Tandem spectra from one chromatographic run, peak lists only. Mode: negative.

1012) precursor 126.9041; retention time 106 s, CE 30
| m/z | rel. int. |
|---|---|
| 126.9045 | 100 |

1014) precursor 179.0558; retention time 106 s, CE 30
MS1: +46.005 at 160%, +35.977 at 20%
| m/z | rel. int. |
|---|---|
| 115.9813 | 100 |

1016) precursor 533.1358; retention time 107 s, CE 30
| m/z | rel. int. |
|---|---|
| 191.0558 | 100 |
| 179.0364 | 80 |
| 161.0247 | 60 |

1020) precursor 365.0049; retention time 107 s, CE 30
| m/z | rel. int. |
|---|---|
| 153.0187 | 71 |
| 120.9965 | 100 |
| 119.0499 | 51 |
| 109.0284 | 56 |

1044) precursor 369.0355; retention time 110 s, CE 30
| m/z | rel. int. |
|---|---|
| 173.0452 | 100 |

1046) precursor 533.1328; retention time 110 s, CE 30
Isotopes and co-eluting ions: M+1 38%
| m/z | rel. int. |
|---|---|
| 191.0571 | 100 |

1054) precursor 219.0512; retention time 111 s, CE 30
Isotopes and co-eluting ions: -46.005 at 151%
| m/z | rel. int. |
|---|---|
| 103.6469 | 100 |

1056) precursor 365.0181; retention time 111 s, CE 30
| m/z | rel. int. |
|---|---|
| 120.9962 | 96 |
| 119.0501 | 100 |
| 109.0288 | 57 |

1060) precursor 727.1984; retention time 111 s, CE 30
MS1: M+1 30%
| m/z | rel. int. |
|---|---|
| 303.0757 | 69 |
| 217.0371 | 96 |
| 199.0237 | 100 |
| 175.0231 | 61 |

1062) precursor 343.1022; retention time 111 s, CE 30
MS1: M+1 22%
| m/z | rel. int. |
|---|---|
| 139.0416 | 100 |

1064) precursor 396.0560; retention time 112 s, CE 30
| m/z | rel. int. |
|---|---|
| 173.0478 | 100 |
| 161.5435 | 24 |

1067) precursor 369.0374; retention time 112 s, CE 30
| m/z | rel. int. |
|---|---|
| 173.0459 | 100 |
| 137.4662 | 31 |
| 137.0247 | 78 |
| 107.5317 | 26 |

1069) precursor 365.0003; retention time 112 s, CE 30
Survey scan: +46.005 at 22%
| m/z | rel. int. |
|---|---|
| 280.9505 | 34 |
| 153.0184 | 94 |
| 120.9964 | 100 |
| 119.0501 | 61 |

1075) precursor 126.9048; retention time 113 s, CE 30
| m/z | rel. int. |
|---|---|
| 126.9046 | 100 |

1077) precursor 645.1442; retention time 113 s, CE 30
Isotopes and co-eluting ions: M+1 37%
| m/z | rel. int. |
|---|---|
| 173.0446 | 100 |

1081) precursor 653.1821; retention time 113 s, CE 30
| m/z | rel. int. |
|---|---|
| 395.3747 | 19 |
| 311.0775 | 32 |
| 173.0461 | 100 |

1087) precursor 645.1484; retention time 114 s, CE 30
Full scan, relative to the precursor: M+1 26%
| m/z | rel. int. |
|---|---|
| 645.1432 | 33 |
| 311.0771 | 34 |
| 173.0446 | 100 |
| 137.0213 | 11 |

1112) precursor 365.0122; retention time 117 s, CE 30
| m/z | rel. int. |
|---|---|
| 153.0171 | 100 |

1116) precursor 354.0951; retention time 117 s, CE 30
| m/z | rel. int. |
|---|---|
| 192.0596 | 100 |

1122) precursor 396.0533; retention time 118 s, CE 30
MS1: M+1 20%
| m/z | rel. int. |
|---|---|
| 173.0461 | 100 |
| 137.0255 | 24 |

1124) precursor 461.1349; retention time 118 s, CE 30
| m/z | rel. int. |
|---|---|
| 179.0349 | 100 |
| 160.0435 | 93 |

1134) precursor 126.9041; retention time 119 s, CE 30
| m/z | rel. int. |
|---|---|
| 126.9038 | 100 |

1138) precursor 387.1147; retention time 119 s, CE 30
| m/z | rel. int. |
|---|---|
| 135.0464 | 100 |

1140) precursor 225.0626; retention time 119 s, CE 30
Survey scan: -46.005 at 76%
| m/z | rel. int. |
|---|---|
| 114.0113 | 100 |

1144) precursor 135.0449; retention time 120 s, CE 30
| m/z | rel. int. |
|---|---|
| 109.4247 | 100 |

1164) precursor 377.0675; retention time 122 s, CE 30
| m/z | rel. int. |
|---|---|
| 179.0342 | 44 |
| 135.0447 | 100 |

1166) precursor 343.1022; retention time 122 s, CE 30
| m/z | rel. int. |
|---|---|
| 166.0255 | 100 |
| 138.3165 | 54 |

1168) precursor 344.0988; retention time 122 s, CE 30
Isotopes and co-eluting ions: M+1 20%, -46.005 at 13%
| m/z | rel. int. |
|---|---|
| 136.3948 | 100 |

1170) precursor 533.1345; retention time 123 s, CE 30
| m/z | rel. int. |
|---|---|
| 191.0556 | 100 |
| 173.0447 | 28 |

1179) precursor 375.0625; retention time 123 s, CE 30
| m/z | rel. int. |
|---|---|
| 177.0197 | 100 |

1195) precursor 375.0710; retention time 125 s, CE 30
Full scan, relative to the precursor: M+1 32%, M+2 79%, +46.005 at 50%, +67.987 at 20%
| m/z | rel. int. |
|---|---|
| 177.0187 | 100 |

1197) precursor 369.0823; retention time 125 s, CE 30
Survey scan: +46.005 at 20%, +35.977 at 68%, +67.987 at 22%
| m/z | rel. int. |
|---|---|
| 207.0509 | 100 |

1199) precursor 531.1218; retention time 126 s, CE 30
| m/z | rel. int. |
|---|---|
| 339.0478 | 66 |
| 191.0565 | 100 |

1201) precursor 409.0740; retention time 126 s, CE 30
| m/z | rel. int. |
|---|---|
| 201.8811 | 25 |
| 179.0339 | 60 |
| 135.0446 | 100 |

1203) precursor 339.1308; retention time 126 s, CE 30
| m/z | rel. int. |
|---|---|
| 177.0190 | 100 |
| 133.0299 | 15 |

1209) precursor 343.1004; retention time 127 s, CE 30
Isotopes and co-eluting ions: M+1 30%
| m/z | rel. int. |
|---|---|
| 136.0471 | 100 |

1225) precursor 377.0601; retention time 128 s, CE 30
| m/z | rel. int. |
|---|---|
| 179.0360 | 40 |
| 177.0205 | 54 |
| 135.0446 | 100 |

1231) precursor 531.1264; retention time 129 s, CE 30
| m/z | rel. int. |
|---|---|
| 191.0566 | 100 |

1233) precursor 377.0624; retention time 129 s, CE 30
| m/z | rel. int. |
|---|---|
| 179.0342 | 40 |
| 177.0196 | 100 |
| 135.0441 | 45 |

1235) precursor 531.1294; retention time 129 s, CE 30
| m/z | rel. int. |
|---|---|
| 191.0553 | 100 |

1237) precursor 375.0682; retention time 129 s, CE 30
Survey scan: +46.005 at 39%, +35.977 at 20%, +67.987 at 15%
| m/z | rel. int. |
|---|---|
| 177.0187 | 100 |

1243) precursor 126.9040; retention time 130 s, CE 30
| m/z | rel. int. |
|---|---|
| 126.9038 | 100 |

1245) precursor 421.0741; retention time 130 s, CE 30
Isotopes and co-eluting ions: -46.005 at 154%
| m/z | rel. int. |
|---|---|
| 201.0168 | 100 |
| 179.0334 | 38 |
| 173.0443 | 33 |

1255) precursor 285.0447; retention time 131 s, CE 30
| m/z | rel. int. |
|---|---|
| 120.9947 | 23 |
| 119.0499 | 100 |

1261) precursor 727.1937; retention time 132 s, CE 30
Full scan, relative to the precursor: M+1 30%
| m/z | rel. int. |
|---|---|
| 727.1978 | 100 |
| 116.3645 | 40 |

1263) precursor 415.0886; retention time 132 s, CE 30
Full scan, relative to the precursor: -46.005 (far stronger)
| m/z | rel. int. |
|---|---|
| 207.0510 | 100 |

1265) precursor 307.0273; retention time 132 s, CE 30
| m/z | rel. int. |
|---|---|
| 187.0405 | 38 |
| 119.0496 | 100 |

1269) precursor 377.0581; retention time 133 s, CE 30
| m/z | rel. int. |
|---|---|
| 238.9569 | 11 |
| 177.0186 | 100 |
| 135.0446 | 64 |

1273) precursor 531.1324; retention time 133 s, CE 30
| m/z | rel. int. |
|---|---|
| 207.0515 | 100 |

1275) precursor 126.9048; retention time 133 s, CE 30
| m/z | rel. int. |
|---|---|
| 126.9039 | 100 |

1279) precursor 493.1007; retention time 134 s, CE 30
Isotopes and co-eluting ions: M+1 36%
| m/z | rel. int. |
|---|---|
| 299.0212 | 100 |

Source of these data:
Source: Ipomoea batatas
Acquired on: Shimadzu LCMS-9030
Strain: Atacama
Extract: 80% methanol
Method: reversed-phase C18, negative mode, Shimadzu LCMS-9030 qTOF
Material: leaves
Sample: number: 4; sample source: leaves Biological Replication
Title: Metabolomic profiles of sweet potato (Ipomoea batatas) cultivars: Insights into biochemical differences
